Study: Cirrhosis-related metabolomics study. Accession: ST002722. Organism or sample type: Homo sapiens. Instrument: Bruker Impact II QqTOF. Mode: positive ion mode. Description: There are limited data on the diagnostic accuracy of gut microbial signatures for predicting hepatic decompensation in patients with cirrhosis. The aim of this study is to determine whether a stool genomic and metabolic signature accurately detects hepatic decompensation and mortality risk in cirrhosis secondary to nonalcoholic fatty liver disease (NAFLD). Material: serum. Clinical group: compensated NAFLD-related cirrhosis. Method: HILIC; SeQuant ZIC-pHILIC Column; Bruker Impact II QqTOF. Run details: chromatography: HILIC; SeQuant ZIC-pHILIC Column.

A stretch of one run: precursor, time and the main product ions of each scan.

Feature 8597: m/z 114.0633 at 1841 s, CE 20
70.0653;75
114.0669;100

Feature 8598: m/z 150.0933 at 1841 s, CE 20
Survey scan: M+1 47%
150.0930;100

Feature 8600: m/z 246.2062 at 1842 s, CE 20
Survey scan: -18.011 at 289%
246.2066;100

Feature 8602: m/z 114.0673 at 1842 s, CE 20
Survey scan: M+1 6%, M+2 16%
70.0649;100
114.0664;79

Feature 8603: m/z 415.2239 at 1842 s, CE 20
119.0866;100

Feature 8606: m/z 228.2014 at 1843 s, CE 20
67.0539;70
81.0701;54
95.0860;100
109.1021;64

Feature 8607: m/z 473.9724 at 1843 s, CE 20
464.9600;100

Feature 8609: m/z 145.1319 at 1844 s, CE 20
121.9674;100

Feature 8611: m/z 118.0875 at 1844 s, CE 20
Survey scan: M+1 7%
72.0810;100

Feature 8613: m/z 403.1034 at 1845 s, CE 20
403.0918;100

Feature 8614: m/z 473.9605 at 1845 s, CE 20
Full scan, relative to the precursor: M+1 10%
464.9574;54
473.9608;100

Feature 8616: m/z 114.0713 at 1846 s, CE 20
70.0651;100

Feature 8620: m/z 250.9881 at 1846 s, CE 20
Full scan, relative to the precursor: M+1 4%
196.9667;63
223.9774;100
241.9881;80
250.9886;50

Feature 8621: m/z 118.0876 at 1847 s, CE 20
72.0809;100

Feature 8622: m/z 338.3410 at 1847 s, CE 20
90.0548;92
338.3403;100

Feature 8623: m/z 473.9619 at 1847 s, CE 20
464.9565;93
473.9590;100

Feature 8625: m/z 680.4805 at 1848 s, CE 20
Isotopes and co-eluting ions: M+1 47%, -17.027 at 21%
607.3855;20
663.4534;100
664.4554;52
665.4598;13

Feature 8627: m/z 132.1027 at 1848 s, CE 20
86.0970;100

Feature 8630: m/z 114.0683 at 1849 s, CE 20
70.0662;99
114.0667;100

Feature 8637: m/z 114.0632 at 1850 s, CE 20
70.0648;100
114.0669;90

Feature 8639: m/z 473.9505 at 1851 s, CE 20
464.9579;100

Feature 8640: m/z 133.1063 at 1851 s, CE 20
86.0970;100

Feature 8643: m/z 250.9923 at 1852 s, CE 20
196.9665;64
223.9761;100
241.9876;88

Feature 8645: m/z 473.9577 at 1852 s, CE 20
464.9589;56
473.9572;100

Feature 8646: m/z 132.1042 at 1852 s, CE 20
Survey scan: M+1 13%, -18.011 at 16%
86.0965;100

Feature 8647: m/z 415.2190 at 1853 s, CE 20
119.0862;100

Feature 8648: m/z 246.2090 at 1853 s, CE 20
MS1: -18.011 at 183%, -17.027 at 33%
246.2057;100

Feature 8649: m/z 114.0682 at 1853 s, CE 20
70.0651;93
114.0675;100

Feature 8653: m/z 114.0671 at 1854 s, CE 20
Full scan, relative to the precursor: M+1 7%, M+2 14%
70.0653;86
114.0662;100

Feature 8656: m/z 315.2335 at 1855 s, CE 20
91.0545;100

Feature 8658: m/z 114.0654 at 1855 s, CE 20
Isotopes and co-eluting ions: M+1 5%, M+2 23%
70.0659;100
114.0675;82

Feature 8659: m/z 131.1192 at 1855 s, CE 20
86.0970;100

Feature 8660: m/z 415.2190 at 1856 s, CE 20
119.0858;100

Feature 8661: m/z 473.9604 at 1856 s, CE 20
464.9557;100
473.9592;98

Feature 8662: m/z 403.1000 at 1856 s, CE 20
385.0797;100

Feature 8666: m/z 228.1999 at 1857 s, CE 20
67.0543;39
81.0703;40
83.0862;33
95.0850;100
109.1017;49

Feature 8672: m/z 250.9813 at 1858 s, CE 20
196.9657;48
223.9774;100
241.9866;99

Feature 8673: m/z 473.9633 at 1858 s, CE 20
464.9555;80
473.9581;100

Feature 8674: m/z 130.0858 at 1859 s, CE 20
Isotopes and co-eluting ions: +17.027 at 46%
86.0968;100

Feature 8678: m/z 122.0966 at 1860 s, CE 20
122.0971;100

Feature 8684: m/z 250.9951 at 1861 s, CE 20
196.9659;47
223.9767;100
241.9880;60

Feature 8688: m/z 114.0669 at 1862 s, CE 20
70.0652;100
114.0673;50

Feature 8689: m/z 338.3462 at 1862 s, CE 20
90.0548;100

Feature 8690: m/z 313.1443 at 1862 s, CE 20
91.0541;100

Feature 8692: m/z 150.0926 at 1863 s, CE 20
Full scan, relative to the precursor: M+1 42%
108.0818;52
150.0922;100

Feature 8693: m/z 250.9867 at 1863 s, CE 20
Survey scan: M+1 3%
196.9655;81
223.9756;100
241.9870;97
250.9876;71

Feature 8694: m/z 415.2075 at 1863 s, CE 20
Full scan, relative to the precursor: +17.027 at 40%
119.0862;100

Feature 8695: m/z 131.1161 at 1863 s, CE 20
86.0968;100

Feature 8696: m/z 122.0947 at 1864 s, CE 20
122.0975;100

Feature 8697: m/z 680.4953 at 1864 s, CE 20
607.3940;26
663.4579;100
664.4564;51
665.4623;13

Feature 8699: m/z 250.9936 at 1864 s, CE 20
196.9664;71
223.9774;100
241.9876;91

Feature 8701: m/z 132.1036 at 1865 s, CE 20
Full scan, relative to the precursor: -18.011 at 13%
86.0963;100

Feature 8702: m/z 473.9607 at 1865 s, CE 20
464.9543;88
473.9554;100

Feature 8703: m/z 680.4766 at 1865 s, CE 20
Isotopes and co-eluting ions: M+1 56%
607.3925;20
608.3965;11
663.4549;100
664.4582;47
665.4561;11

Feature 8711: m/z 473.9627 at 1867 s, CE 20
464.9566;61
473.9584;100

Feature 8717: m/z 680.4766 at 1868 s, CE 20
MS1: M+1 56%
607.3920;22
663.4540;100
664.4585;52
665.4557;14

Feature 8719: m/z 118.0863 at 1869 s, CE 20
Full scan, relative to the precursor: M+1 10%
70.0649;15
72.0813;100

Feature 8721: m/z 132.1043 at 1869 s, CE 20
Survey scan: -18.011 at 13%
86.0967;100

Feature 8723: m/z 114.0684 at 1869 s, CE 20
70.0655;83
114.0675;100

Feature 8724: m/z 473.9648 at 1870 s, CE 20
464.9555;100

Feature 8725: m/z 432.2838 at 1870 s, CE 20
119.0858;100
120.0897;16
135.0811;36
415.2147;34

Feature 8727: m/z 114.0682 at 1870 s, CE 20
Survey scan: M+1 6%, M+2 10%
70.0650;100
114.0667;91

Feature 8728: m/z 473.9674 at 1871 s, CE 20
464.9550;100

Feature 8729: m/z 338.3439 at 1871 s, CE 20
338.3419;100

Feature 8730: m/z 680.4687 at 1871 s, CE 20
607.3895;23
608.4038;11
663.4540;100
664.4594;51

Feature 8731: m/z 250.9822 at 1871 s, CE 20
196.9667;52
223.9762;100
241.9875;77

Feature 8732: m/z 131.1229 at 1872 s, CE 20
86.0968;100
131.1190;20

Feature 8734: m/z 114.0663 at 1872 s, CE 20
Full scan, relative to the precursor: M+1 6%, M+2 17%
70.0658;76
114.0671;100

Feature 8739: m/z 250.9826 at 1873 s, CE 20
196.9657;47
223.9764;100
241.9872;51

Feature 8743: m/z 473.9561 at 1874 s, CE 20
464.9566;93
473.9547;100

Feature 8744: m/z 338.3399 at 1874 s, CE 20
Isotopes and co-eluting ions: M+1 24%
90.0556;100
338.3430;85

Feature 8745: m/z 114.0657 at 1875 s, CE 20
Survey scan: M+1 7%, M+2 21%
70.0648;100
114.0663;80

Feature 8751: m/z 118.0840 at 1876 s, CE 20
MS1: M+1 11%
72.0812;100

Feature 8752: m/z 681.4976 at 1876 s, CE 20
607.3891;19
608.3912;13
663.4529;100
664.4581;56
665.4583;20

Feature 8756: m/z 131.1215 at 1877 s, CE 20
86.0965;100

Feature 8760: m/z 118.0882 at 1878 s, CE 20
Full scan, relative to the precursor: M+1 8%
70.0642;15
72.0808;100

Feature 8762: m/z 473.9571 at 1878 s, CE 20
464.9557;87
473.9586;100

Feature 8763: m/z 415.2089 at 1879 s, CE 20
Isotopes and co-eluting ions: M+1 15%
119.0863;100

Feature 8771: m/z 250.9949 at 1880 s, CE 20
196.9668;77
223.9777;92
241.9875;100

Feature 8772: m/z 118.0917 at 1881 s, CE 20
72.0810;100

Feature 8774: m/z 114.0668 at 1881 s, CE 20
70.0661;100
114.0676;83

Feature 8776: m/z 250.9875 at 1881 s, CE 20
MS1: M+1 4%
196.9661;55
223.9771;100
241.9869;75
250.9875;37

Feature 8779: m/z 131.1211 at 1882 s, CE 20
86.0967;100

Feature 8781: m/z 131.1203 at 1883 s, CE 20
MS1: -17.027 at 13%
86.0966;100

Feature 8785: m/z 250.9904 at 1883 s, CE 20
196.9672;38
223.9765;100
241.9872;63
250.9876;48

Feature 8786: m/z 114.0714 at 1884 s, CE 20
70.0659;100

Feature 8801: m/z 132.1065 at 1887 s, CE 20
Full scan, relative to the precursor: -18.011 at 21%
86.0961;100

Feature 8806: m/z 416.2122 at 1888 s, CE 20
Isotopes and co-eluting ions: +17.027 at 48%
119.0864;100

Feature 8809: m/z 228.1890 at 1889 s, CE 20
67.0543;69
81.0693;51
95.0863;100
109.1003;50

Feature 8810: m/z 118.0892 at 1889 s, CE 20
70.0653;21
72.0809;100

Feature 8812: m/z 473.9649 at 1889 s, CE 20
464.9593;52
473.9583;100
